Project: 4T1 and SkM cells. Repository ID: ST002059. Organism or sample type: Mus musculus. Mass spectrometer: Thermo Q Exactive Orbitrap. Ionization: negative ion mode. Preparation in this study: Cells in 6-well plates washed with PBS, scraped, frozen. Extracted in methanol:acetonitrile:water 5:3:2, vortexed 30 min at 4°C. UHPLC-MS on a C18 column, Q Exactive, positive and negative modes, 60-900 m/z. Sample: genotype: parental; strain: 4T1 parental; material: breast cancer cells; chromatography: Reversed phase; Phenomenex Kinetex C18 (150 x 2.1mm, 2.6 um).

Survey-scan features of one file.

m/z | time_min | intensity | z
153.049 | 0.06 | 2.5e3 | -
96.055 | 0.07 | 2.7e3 | -
216.013 | 0.07 | 2.6e3 | -
136.990 | 0.08 | 3.3e3 | -
150.961 | 0.08 | 1.9e3 | -
121.030 | 0.09 | 7.5e3 | -
167.045 | 0.09 | 4.3e3 | -
128.053 | 0.10 | 2.8e3 | -
130.013 | 0.11 | 4.2e3 | -
202.073 | 0.11 | 3.5e3 | -
196.928 | 0.11 | 3.4e3 | -
161.056 | 0.11 | 3.2e3 | -
130.956 | 0.12 | 3.0e3 | -
199.047 | 0.12 | 2.9e3 | -
140.045 | 0.13 | 5.3e4 | -
96.976 | 0.13 | 1.7e4 | -
150.055 | 0.13 | 3.9e3 | -
192.077 | 0.13 | 3.3e3 | -
135.038 | 0.13 | 3.0e3 | -
173.046 | 0.14 | 3.8e3 | -
186.938 | 0.14 | 3.0e3 | -
157.024 | 0.14 | 2.6e3 | -
199.097 | 0.15 | 3.3e3 | -
139.075 | 0.15 | 2.9e3 | -
123.030 | 0.16 | 3.8e3 | -
132.019 | 0.16 | 2.5e3 | -
201.904 | 0.16 | 2.4e3 | -
343.140 | 0.17 | 4.0e3 | -
171.047 | 0.17 | 3.5e3 | -
76.957 | 0.17 | 3.3e3 | -
135.066 | 0.17 | 2.4e3 | -
109.022 | 0.17 | 2.3e3 | -
227.041 | 0.18 | 3.2e3 | -
96.976 | 0.19 | 1.5e4 | -
98.972 | 0.19 | 2.7e3 | -
130.013 | 0.20 | 3.5e3 | -
180.033 | 0.20 | 2.4e3 | -
143.914 | 0.21 | 3.4e3 | -
142.086 | 0.21 | 3.3e3 | -
155.065 | 0.21 | 1.9e3 | -
